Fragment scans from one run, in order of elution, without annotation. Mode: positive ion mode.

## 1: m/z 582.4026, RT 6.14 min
119.083/0.02
161.048/0.03
167.141/0.02
185.136/0.02
215.139/0.02
231.185/0.04
243.170/0.02
244.993/0.02
297.218/0.02
337.097/0.03
411.359/0.04
561.511/0.03
579.431/0.12
579.505/0.03
579.899/0.02
580.429/0.03
580.609/0.02
582.402/1.00

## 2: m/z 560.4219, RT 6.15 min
99.071/0.11
108.085/0.11
115.107/0.29
117.086/1.00
161.095/0.10
173.150/0.69
175.129/0.30
245.136/0.15
246.135/0.11
298.254/0.10
300.303/0.10
349.254/0.12
383.336/0.12
504.334/0.12
539.423/0.11
557.444/0.45
557.492/0.14
558.446/0.25

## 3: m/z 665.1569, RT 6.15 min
99.075/0.18
101.092/0.25
108.081/0.58
115.074/0.38
117.087/1.00
137.104/0.31
157.121/0.20
166.125/0.31
175.129/0.58
233.175/0.42
291.216/0.23
423.363/0.62
607.411/0.16
661.461/0.34
662.092/0.16
662.474/0.26
663.471/0.69
663.550/0.20

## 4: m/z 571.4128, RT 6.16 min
81.025/0.21
115.108/0.38
117.084/0.19
173.151/0.67
185.133/0.79
214.152/1.00
231.190/0.47
243.176/0.47
317.173/0.86
318.170/0.16
337.107/0.45
365.137/0.15
427.300/0.17
429.275/0.18
487.329/0.16
493.408/0.20
569.386/0.41
569.444/0.81

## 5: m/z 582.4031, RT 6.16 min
109.061/0.02
173.153/0.03
214.158/0.02
260.183/0.02
337.094/0.02
341.028/0.02
387.313/0.02
478.000/0.02
558.017/0.04
561.311/0.02
561.472/0.02
561.508/0.03
575.295/0.02
579.352/0.03
579.408/0.07
579.450/0.05
580.409/0.07
582.402/1.00

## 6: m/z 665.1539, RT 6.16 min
99.072/0.15
101.095/0.18
108.081/0.51
115.071/0.35
117.087/0.93
118.093/0.15
137.104/0.55
157.120/0.14
166.125/0.52
175.129/1.00
233.175/0.25
423.357/0.43
424.366/0.20
661.454/0.14
662.364/0.17
662.464/0.16
662.500/0.13
663.464/0.43

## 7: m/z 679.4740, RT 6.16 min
117.090/0.03
175.130/0.03
186.123/0.04
244.163/0.07
247.833/0.05
337.104/0.39
338.106/0.11
365.136/1.00
366.141/0.27
367.142/0.04
380.249/0.04
400.258/0.03
409.263/0.03
438.794/0.03
467.308/0.06
676.783/0.04
677.466/0.09
677.785/0.05

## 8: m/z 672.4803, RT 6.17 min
99.074/0.55
101.092/0.53
108.082/0.94
115.072/0.54
117.088/1.00
157.121/0.56
166.126/0.63
175.131/0.72
195.150/0.40
195.807/0.40
215.147/0.51
233.173/0.56
234.836/0.46
235.165/0.44
244.169/0.55
291.218/0.49
447.294/0.41
563.378/0.53

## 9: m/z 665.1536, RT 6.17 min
87.040/0.16
99.076/0.25
108.082/0.60
117.087/1.00
137.104/0.40
159.135/0.27
166.126/0.50
175.129/0.89
195.147/0.24
233.178/0.65
291.212/0.22
291.716/0.15
425.307/0.22
661.357/0.18
661.450/0.20
661.501/0.15
661.950/0.34
663.461/0.32

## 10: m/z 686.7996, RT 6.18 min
101.092/0.12
108.082/0.08
137.105/0.11
157.117/0.07
175.129/0.09
215.162/0.08
325.220/0.08
435.749/0.07
447.292/0.09
496.326/0.09
603.446/0.09
611.942/0.09
622.397/0.07
666.645/0.11
679.472/0.08
683.537/0.19
684.566/0.10
686.802/1.00

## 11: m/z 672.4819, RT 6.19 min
99.077/0.74
101.092/0.36
108.082/0.83
115.071/0.44
117.087/0.84
157.120/0.50
166.126/0.88
175.131/1.00
186.122/0.65
195.151/0.49
195.808/0.32
206.141/0.33
215.149/0.46
224.169/0.34
233.174/0.68
273.187/0.35
291.217/0.30
505.339/0.37

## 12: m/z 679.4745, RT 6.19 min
157.099/0.04
267.174/0.05
337.106/0.50
338.110/0.12
365.135/1.00
366.139/0.24
380.249/0.08
408.252/0.06
409.270/0.08
438.292/0.07
447.296/0.04
467.313/0.06
495.323/0.04
505.342/0.04
676.786/0.04
677.122/0.12
677.487/0.09
679.468/0.07

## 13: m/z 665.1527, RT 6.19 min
101.092/0.17
108.082/0.62
115.072/0.34
117.087/0.88
137.104/0.18
157.117/0.17
166.125/0.40
175.131/1.00
176.133/0.18
233.173/0.45
234.177/0.16
291.216/0.25
325.201/0.18
365.139/0.18
465.371/0.16
661.473/0.17
661.970/0.17
663.474/0.35

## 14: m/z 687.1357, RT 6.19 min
99.080/0.05
108.084/0.05
117.088/0.08
137.107/0.04
175.129/0.05
215.148/0.06
233.174/0.03
248.162/0.04
400.265/0.06
438.283/0.05
487.326/0.07
683.443/0.03
683.494/0.05
683.536/0.06
684.479/0.04
684.634/0.04
685.495/0.07
687.137/1.00

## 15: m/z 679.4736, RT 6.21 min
157.119/0.05
186.123/0.05
233.173/0.04
247.827/0.05
248.162/0.05
302.208/0.05
337.104/0.44
338.106/0.08
365.136/1.00
366.138/0.30
367.141/0.07
409.269/0.06
438.288/0.06
447.288/0.04
467.307/0.07
467.813/0.06
496.329/0.05
677.461/0.06

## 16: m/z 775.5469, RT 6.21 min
81.026/0.38
99.076/0.45
101.093/0.56
117.088/0.54
157.099/0.43
157.122/0.40
175.132/0.61
186.123/1.00
215.145/0.87
233.175/0.48
244.166/0.97
273.184/0.73
302.204/0.83
389.252/0.36
447.291/0.41
505.332/0.55
621.423/0.53
679.465/0.46

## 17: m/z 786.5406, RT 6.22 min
244.166/0.03
360.254/0.02
365.137/0.06
366.140/0.02
427.275/0.01
447.300/0.01
473.388/0.02
563.372/0.02
588.541/0.02
750.589/0.03
775.552/0.02
783.532/0.04
783.593/0.03
783.865/0.14
784.060/0.05
784.205/0.04
784.549/0.08
786.539/1.00

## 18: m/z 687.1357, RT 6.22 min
108.084/0.03
117.087/0.06
166.126/0.06
175.131/0.14
176.139/0.04
233.174/0.08
267.175/0.06
365.135/0.03
393.211/0.03
415.749/0.03
603.439/0.11
679.458/0.07
683.485/0.03
684.484/0.04
685.329/0.03
685.437/0.05
685.485/0.06
687.135/1.00

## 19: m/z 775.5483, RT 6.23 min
81.026/0.31
99.077/0.34
117.088/0.66
157.100/0.43
157.120/0.33
175.131/0.67
186.122/0.59
215.144/1.00
244.165/0.57
273.187/0.51
302.204/0.33
331.231/0.32
389.255/0.51
563.380/0.34
621.422/0.56
679.460/0.37
772.016/0.41
775.558/0.33

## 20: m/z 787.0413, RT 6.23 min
157.100/0.02
175.127/0.02
244.163/0.02
365.134/0.03
469.339/0.02
505.324/0.02
621.418/0.02
679.446/0.02
737.498/0.02
783.534/0.07
783.597/0.04
783.871/0.03
784.044/0.02
784.204/0.04
784.560/0.04
785.057/0.03
785.532/0.24
787.041/1.00

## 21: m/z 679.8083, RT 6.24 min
175.128/0.09
186.122/0.10
215.143/0.07
233.172/0.09
247.831/0.07
267.177/0.07
337.104/0.51
338.109/0.14
365.136/1.00
366.141/0.27
380.248/0.10
409.268/0.10
438.283/0.11
467.307/0.12
467.811/0.07
621.422/0.07
677.116/0.08
677.460/0.08

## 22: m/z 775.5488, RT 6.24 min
99.078/0.37
117.087/0.63
157.100/0.42
157.118/0.43
175.130/0.44
186.123/0.78
215.143/0.73
233.171/0.32
244.164/0.90
273.189/1.00
302.206/0.31
331.228/0.27
389.255/0.35
447.295/0.52
505.336/0.30
771.508/0.55
772.022/0.51
772.518/0.32

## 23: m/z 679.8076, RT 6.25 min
117.085/0.06
157.108/0.05
247.832/0.05
248.162/0.05
337.105/0.49
338.109/0.08
351.227/0.04
365.135/1.00
366.140/0.19
380.244/0.05
409.264/0.06
438.289/0.09
438.787/0.05
467.308/0.07
467.805/0.05
496.331/0.06
676.787/0.05
677.451/0.06

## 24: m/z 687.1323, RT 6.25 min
108.081/0.05
115.073/0.03
117.088/0.09
137.101/0.04
155.074/0.04
157.123/0.04
175.130/0.06
233.175/0.06
247.830/0.03
286.861/0.03
290.154/0.03
467.312/0.03
563.381/0.03
603.411/0.03
679.467/0.04
683.508/0.03
685.451/0.05
687.138/1.00

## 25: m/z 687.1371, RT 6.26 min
99.078/0.04
108.082/0.03
115.067/0.04
117.088/0.09
137.102/0.05
166.129/0.03
175.131/0.06
233.174/0.06
273.188/0.05
302.212/0.03
305.888/0.03
337.109/0.03
496.340/0.03
622.422/0.03
679.453/0.03
685.150/0.03
685.483/0.07
687.136/1.00

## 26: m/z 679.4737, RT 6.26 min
81.027/0.06
186.122/0.08
247.827/0.12
248.165/0.08
267.177/0.08
305.872/0.07
337.102/0.37
338.108/0.12
365.136/1.00
366.139/0.30
409.274/0.08
438.791/0.06
447.295/0.07
467.305/0.10
496.332/0.09
505.337/0.06
554.379/0.06
677.447/0.11

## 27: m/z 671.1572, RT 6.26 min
99.077/0.17
108.082/0.67
115.071/0.34
117.087/1.00
137.103/0.36
157.101/0.28
157.118/0.24
166.127/0.45
175.130/0.49
185.113/0.26
186.123/0.24
195.802/0.17
215.151/0.41
233.174/0.68
389.254/0.33
447.296/0.30
621.433/0.31
667.466/0.27

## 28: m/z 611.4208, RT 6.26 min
89.058/0.04
133.080/0.03
161.104/0.03
166.124/0.03
207.103/0.04
243.165/0.07
262.251/0.06
267.155/0.05
337.107/0.04
386.349/0.04
411.384/0.04
415.364/0.03
423.353/0.12
424.361/0.06
590.554/0.05
593.463/0.05
609.504/0.33
611.424/1.00

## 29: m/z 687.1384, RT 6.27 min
108.080/0.03
115.073/0.03
117.087/0.07
137.103/0.03
175.128/0.05
233.171/0.03
267.182/0.03
286.859/0.03
363.911/0.02
409.271/0.03
467.814/0.03
517.394/0.02
545.367/0.02
604.449/0.02
621.419/0.03
679.808/0.03
685.480/0.05
687.135/1.00

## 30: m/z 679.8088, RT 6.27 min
117.087/0.07
175.131/0.06
215.145/0.10
247.831/0.08
305.867/0.06
337.105/0.52
365.137/1.00
366.140/0.24
380.246/0.09
389.252/0.06
409.264/0.06
409.766/0.08
438.290/0.14
438.787/0.06
439.288/0.06
496.327/0.08
677.125/0.05
677.461/0.08

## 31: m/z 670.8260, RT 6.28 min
81.026/0.40
87.040/0.48
99.078/0.50
108.083/0.87
115.071/0.68
117.087/1.00
137.104/0.63
157.120/0.45
166.126/0.61
175.129/0.97
186.121/0.54
195.148/0.45
215.148/0.61
233.174/0.79
244.162/0.48
273.187/0.35
389.253/0.33
505.335/0.34

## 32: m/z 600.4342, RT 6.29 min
81.027/0.29
82.032/0.14
101.093/0.22
115.107/1.00
117.086/0.31
159.140/0.20
173.151/0.99
185.134/0.64
214.155/0.67
215.155/0.14
231.197/0.42
233.181/0.15
243.179/0.21
272.209/0.18
289.238/0.31
365.132/0.40
395.376/0.16
597.463/0.20

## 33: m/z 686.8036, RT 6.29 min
99.083/0.03
101.092/0.03
117.090/0.05
175.131/0.06
224.170/0.03
233.181/0.03
247.824/0.03
261.146/0.03
291.213/0.03
305.868/0.02
331.211/0.04
403.279/0.03
505.337/0.03
526.358/0.03
603.447/0.03
679.467/0.03
684.490/0.03
686.801/1.00

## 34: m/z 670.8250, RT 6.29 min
99.077/0.49
101.092/0.38
108.081/1.00
117.087/0.66
137.104/0.95
157.120/0.63
166.126/0.96
175.131/0.99
186.125/0.35
195.152/0.37
195.802/0.34
215.154/0.38
233.175/0.49
389.256/0.46
447.296/0.58
505.335/0.35
563.374/0.34
621.419/0.41

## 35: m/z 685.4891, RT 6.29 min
99.077/0.58
108.082/0.52
115.074/0.38
117.087/1.00
166.128/0.37
193.771/0.34
213.778/0.36
233.174/0.84
235.159/0.33
247.829/0.36
273.186/0.64
290.158/0.43
447.301/0.36
467.302/0.42
613.414/0.32
666.641/0.36
683.488/0.36
685.492/0.45

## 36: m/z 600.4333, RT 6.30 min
81.027/0.73
101.093/0.14
115.110/0.78
117.087/0.31
173.153/0.76
175.127/0.17
185.131/1.00
214.155/0.65
231.196/0.21
233.178/0.15
243.177/0.62
249.205/0.18
365.138/0.14
395.366/0.24
396.370/0.14
413.375/0.23
414.378/0.19
598.457/0.30

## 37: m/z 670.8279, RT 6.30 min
87.039/0.29
108.081/1.00
115.073/0.31
117.087/0.78
137.103/0.62
157.121/0.40
166.125/0.91
175.131/0.71
186.123/0.38
195.146/0.24
195.803/0.42
215.149/0.44
224.170/0.26
233.174/0.58
273.181/0.28
389.245/0.28
447.294/0.35
505.336/0.25

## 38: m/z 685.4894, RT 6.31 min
99.073/0.30
100.077/0.37
108.081/0.50
117.089/1.00
175.129/0.57
195.151/0.46
204.099/0.30
232.806/0.34
233.175/0.41
247.829/0.64
366.137/0.48
410.268/0.32
438.288/0.45
505.340/0.31
679.469/0.44
681.554/0.31
682.502/0.37
685.483/0.99

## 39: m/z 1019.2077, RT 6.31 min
115.070/0.01
215.173/0.01
216.137/0.01
251.183/0.01
272.173/0.02
273.187/0.01
563.376/0.01
679.458/0.02
737.510/0.01
795.535/0.01
854.580/0.01
911.628/0.02
1015.707/0.02
1016.225/0.05
1016.727/0.05
1017.227/0.05
1017.706/0.04
1019.208/1.00

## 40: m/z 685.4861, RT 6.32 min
99.078/0.84
108.084/0.52
117.089/0.63
157.121/0.63
166.122/0.43
175.131/0.72
186.121/1.00
215.148/0.60
233.180/0.48
247.829/0.50
291.217/0.46
466.302/0.53
467.303/0.51
563.372/0.54
583.394/0.46
682.528/0.46
683.490/0.48
685.479/0.89

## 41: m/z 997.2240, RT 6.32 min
87.037/0.17
99.076/0.42
101.092/0.33
115.070/0.22
117.087/0.76
137.104/0.55
159.136/0.40
166.126/0.38
175.131/0.60
195.145/0.31
204.153/0.42
205.153/0.17
233.175/1.00
291.220/0.63
320.246/0.26
329.246/0.24
337.112/0.32
465.349/0.23

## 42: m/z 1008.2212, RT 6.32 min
117.087/0.74
157.121/0.63
175.131/0.73
186.122/1.00
215.146/0.53
244.164/0.51
273.190/0.68
302.205/0.41
331.224/0.50
389.251/0.66
447.308/0.41
505.339/0.53
563.377/0.54
621.424/0.47
679.461/0.53
737.504/0.53
853.582/0.59
969.668/0.46

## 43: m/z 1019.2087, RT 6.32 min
99.075/0.02
101.098/0.02
115.069/0.02
157.118/0.03
175.130/0.01
204.097/0.01
233.172/0.01
506.333/0.01
563.371/0.02
679.460/0.02
795.530/0.02
1015.655/0.01
1016.232/0.06
1016.733/0.07
1017.222/0.07
1017.401/0.01
1017.697/0.04
1019.206/1.00

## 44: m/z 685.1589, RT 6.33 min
108.083/0.24
117.088/1.00
137.103/0.37
166.126/0.31
175.129/0.64
233.175/0.34
261.135/0.24
305.876/0.46
337.112/0.20
338.113/0.28
344.902/0.24
364.247/0.22
366.142/0.23
380.747/0.28
387.222/0.21
467.306/0.26
679.453/0.22
680.483/0.21

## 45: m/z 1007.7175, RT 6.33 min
117.088/0.77
157.120/0.58
175.132/0.57
186.123/0.64
215.146/0.50
233.174/0.49
244.167/0.58
273.186/1.00
302.210/0.45
331.233/0.71
447.294/0.47
505.339/0.55
621.422/0.55
679.467/0.48
737.503/0.55
795.546/0.81
853.581/0.75
911.616/0.49

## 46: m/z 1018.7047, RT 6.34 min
143.078/0.01
206.137/0.02
244.165/0.02
391.199/0.01
505.343/0.02
551.015/0.01
679.456/0.02
737.498/0.01
795.538/0.02
880.764/0.01
907.479/0.01
911.692/0.01
1015.261/0.01
1016.167/0.02
1016.229/0.05
1016.545/0.01
1016.718/0.09
1018.706/1.00

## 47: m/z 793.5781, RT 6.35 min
99.074/0.43
101.092/0.25
108.084/0.41
115.074/0.46
117.087/0.58
137.103/0.52
145.121/0.38
157.119/0.26
175.132/1.00
195.147/0.20
204.153/0.34
231.156/0.22
233.173/0.64
262.194/0.34
309.227/0.25
425.322/0.24
599.433/0.22
791.552/0.21

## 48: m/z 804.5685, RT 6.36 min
115.073/0.39
117.088/0.64
175.128/0.59
186.119/0.50
215.147/0.43
233.177/0.46
244.166/1.00
272.178/0.41
273.187/1.00
302.206/0.73
331.226/0.36
389.250/0.52
447.291/0.46
563.378/0.62
621.423/0.49
800.528/0.64
801.030/0.46
801.558/0.40

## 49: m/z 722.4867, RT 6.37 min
253.180/0.04
439.207/0.13
440.208/0.05
495.268/0.36
496.270/0.14
551.327/0.47
552.334/0.16
607.388/0.46
608.394/0.28
609.394/0.05
663.452/1.00
664.457/0.49
665.469/0.04
685.436/0.32
686.445/0.06
688.510/0.04
719.531/0.04
720.521/0.05

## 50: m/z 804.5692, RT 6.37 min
117.087/1.00
157.121/0.40
175.132/0.37
185.113/0.40
186.122/0.78
215.143/0.98
244.166/0.68
273.187/0.89
302.207/0.78
360.254/0.33
445.277/0.34
505.332/0.41
563.379/0.37
621.420/0.48
679.469/0.46
800.529/0.44
801.049/0.47
801.544/0.35

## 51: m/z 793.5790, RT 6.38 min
87.039/0.20
99.075/0.21
101.091/0.25
108.082/0.36
115.071/0.22
117.087/0.52
137.104/0.26
157.119/0.22
159.136/0.12
166.126/0.31
175.130/0.65
204.152/0.30
224.167/0.13
231.152/0.15
233.174/1.00
262.194/0.20
291.210/0.23
425.305/0.13

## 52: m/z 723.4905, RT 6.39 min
383.140/0.06
439.205/0.10
495.266/0.24
496.273/0.06
551.331/0.28
552.332/0.08
607.392/0.48
608.392/0.16
609.397/0.04
663.455/1.00
664.458/0.39
665.463/0.08
685.436/0.22
686.437/0.08

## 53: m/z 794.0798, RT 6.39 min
87.040/0.25
99.077/0.20
101.091/0.30
108.082/0.43
115.073/0.23
117.088/0.52
137.105/0.50
157.121/0.17
166.127/0.30
175.131/1.00
195.147/0.34
204.154/0.37
233.175/0.85
234.175/0.15
262.195/0.44
291.218/0.33
349.257/0.17
367.269/0.18

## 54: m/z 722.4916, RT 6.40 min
439.204/0.07
495.267/0.22
496.270/0.08
551.330/0.27
552.332/0.11
607.391/0.44
608.395/0.17
609.394/0.03
663.454/1.00
664.458/0.51
665.461/0.10
685.436/0.19
686.438/0.04

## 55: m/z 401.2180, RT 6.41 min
115.956/0.06
163.072/0.11
199.071/0.11
250.069/0.06
299.165/0.10
336.970/0.06
347.999/0.09
352.683/1.00
353.184/0.28
353.674/0.27
354.186/0.28
368.029/0.07
378.003/0.11
388.014/0.06
388.700/0.06
389.707/0.10
390.707/0.08
399.312/0.49

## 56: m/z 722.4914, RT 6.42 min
383.140/0.03
439.202/0.07
495.267/0.15
496.268/0.05
551.330/0.22
552.332/0.08
607.391/0.31
608.394/0.14
663.454/1.00
664.457/0.51
665.459/0.12
685.435/0.13
686.439/0.04

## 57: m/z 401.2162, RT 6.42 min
139.113/0.07
163.071/0.26
278.086/0.07
296.973/0.06
348.003/0.07
348.986/0.06
352.678/1.00
353.182/0.34
353.677/0.60
354.176/0.12
361.190/0.09
368.002/0.13
378.003/0.25
378.195/0.11
389.712/0.15
390.710/0.10
399.245/0.08
399.308/0.41

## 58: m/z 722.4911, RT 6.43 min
327.078/0.04
439.202/0.10
440.208/0.03
495.267/0.23
496.270/0.09
551.329/0.26
552.333/0.10
607.391/0.46
608.395/0.19
663.454/1.00
664.458/0.46
665.461/0.10
685.435/0.15
686.440/0.05

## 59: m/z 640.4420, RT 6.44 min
101.092/0.04
124.120/0.02
163.071/0.02
173.157/0.04
217.101/0.04
323.200/0.02
325.198/0.04
337.100/0.03
400.769/0.02
411.361/0.04
424.403/0.03
509.341/0.02
580.717/0.02
625.520/0.02
637.414/0.03
637.495/0.03
638.518/0.02
640.445/1.00

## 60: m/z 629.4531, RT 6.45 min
81.027/0.44
115.109/1.00
116.116/0.26
117.085/0.23
118.089/0.10
163.081/0.12
173.150/0.53
175.135/0.14
185.133/0.45
214.155/0.31
231.195/0.13
233.171/0.19
243.175/0.14
272.201/0.16
289.242/0.12
301.739/0.16
467.351/0.11
627.484/0.11

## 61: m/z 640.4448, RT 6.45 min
115.110/0.04
133.087/0.02
185.129/0.02
196.075/0.02
212.140/0.02
214.130/0.03
214.164/0.04
217.109/0.03
231.185/0.02
295.217/0.02
325.204/0.02
337.102/0.06
338.118/0.02
388.286/0.02
637.461/0.04
638.451/0.04
638.600/0.05
640.444/1.00

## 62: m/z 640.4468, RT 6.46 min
115.108/0.03
157.106/0.05
173.151/0.04
175.092/0.03
177.095/0.04
214.154/0.04
272.198/0.03
279.099/0.03
335.210/0.03
337.110/0.08
407.309/0.04
574.076/0.03
619.602/0.03
626.914/0.03
637.506/0.03
637.964/0.05
638.530/0.03
640.443/1.00

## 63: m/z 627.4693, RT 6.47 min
115.107/0.30
173.152/0.27
174.151/0.06
175.134/0.11
185.133/0.09
214.154/0.32
243.182/0.10
272.195/0.12
347.275/0.06
479.997/0.05
485.354/0.07
541.308/0.05
542.017/0.14
624.030/1.00
625.041/0.18
625.300/0.05
625.489/0.10
625.596/0.06

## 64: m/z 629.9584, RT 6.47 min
81.026/0.14
105.028/0.10
115.072/0.15
115.109/0.89
117.086/0.34
159.128/0.11
173.153/0.75
175.129/0.46
185.130/0.34
214.155/1.00
231.194/0.26
243.177/0.26
272.198/0.17
272.710/0.11
292.221/0.11
307.248/0.11
505.749/0.10
619.457/0.12

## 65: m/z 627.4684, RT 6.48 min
81.027/0.16
115.105/0.08
116.110/0.10
173.147/0.09
185.135/0.12
214.153/0.35
233.178/0.07
255.234/0.07
301.216/0.08
357.262/0.07
430.288/0.09
487.327/0.07
608.561/0.07
623.040/0.07
623.945/0.08
624.033/1.00
624.094/0.09
625.038/0.44

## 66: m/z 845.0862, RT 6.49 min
99.090/0.05
157.117/0.06
175.128/0.08
186.119/0.05
215.144/0.09
232.113/0.05
300.122/0.05
302.222/0.05
522.874/0.06
665.632/0.07
841.575/0.19
841.617/0.16
841.909/0.07
842.238/0.10
842.288/0.07
842.621/0.08
843.484/0.07
845.083/1.00

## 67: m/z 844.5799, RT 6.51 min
125.091/0.02
137.103/0.03
149.023/0.02
233.175/0.03
309.135/0.02
333.203/0.02
340.241/0.02
351.745/0.02
465.368/0.03
541.417/0.03
682.626/0.02
840.629/0.02
841.551/0.05
841.915/0.10
842.096/0.07
842.586/0.07
843.072/0.03
844.581/1.00

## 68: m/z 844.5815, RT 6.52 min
175.129/0.02
186.119/0.02
233.172/0.03
235.156/0.02
244.172/0.02
277.227/0.02
379.758/0.02
564.379/0.02
621.441/0.02
737.518/0.02
839.789/0.02
841.101/0.02
841.602/0.04
841.911/0.02
842.115/0.04
842.584/0.03
842.619/0.05
844.582/1.00

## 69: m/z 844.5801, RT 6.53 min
117.088/0.02
157.119/0.02
167.108/0.02
175.130/0.02
244.180/0.01
365.139/0.02
563.389/0.02
621.411/0.02
682.637/0.02
698.143/0.01
737.495/0.02
841.501/0.02
841.587/0.02
841.675/0.03
841.911/0.05
842.107/0.04
842.593/0.05
844.579/1.00

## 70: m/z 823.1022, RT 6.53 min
87.039/0.24
99.076/0.28
101.092/0.38
108.081/0.42
115.073/0.41
117.087/1.00
137.104/0.62
157.121/0.35
175.130/0.93
195.147/0.17
204.154/0.36
231.156/0.18
233.173/0.83
262.196/0.32
291.215/0.48
349.255/0.26
425.309/0.22
465.338/0.19

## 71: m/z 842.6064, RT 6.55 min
87.039/0.60
101.091/0.57
108.081/0.64
166.125/0.77
175.135/0.54
233.174/0.95
313.201/0.65
331.231/0.48
389.244/0.49
407.304/0.48
505.329/0.52
561.354/0.55
679.461/0.80
737.489/0.50
839.650/1.00
840.662/0.57
841.091/0.88
842.619/0.97

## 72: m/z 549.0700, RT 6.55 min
87.038/0.40
108.082/0.30
115.968/0.22
117.086/1.00
134.073/0.24
175.134/0.48
197.094/0.25
233.184/0.22
291.217/0.57
294.285/0.20
337.107/0.48
338.107/0.24
528.148/0.20
529.491/0.21
546.412/0.22
547.352/0.30
547.387/0.20
547.419/0.29

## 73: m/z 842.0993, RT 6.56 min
99.077/0.59
103.106/0.38
115.072/0.71
117.089/0.72
118.089/0.37
175.129/0.70
186.125/0.61
244.169/0.50
291.224/0.49
302.714/0.44
337.103/0.40
447.305/0.48
563.368/0.45
679.442/0.42
737.518/0.45
784.214/0.38
839.659/1.00
842.093/0.90

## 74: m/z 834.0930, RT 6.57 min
117.087/0.79
157.118/0.41
175.131/0.69
186.122/0.87
215.145/0.86
244.164/1.00
273.186/0.88
302.209/0.62
331.227/0.61
389.252/0.46
447.292/0.46
563.378/0.47
621.428/0.41
679.460/0.43
737.497/0.37
795.549/0.41
830.057/0.55
830.560/0.50

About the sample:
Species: Homo sapiens
MS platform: maXis
Sample: material: skin; clinical group: healthy
Data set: DrugMetabolism
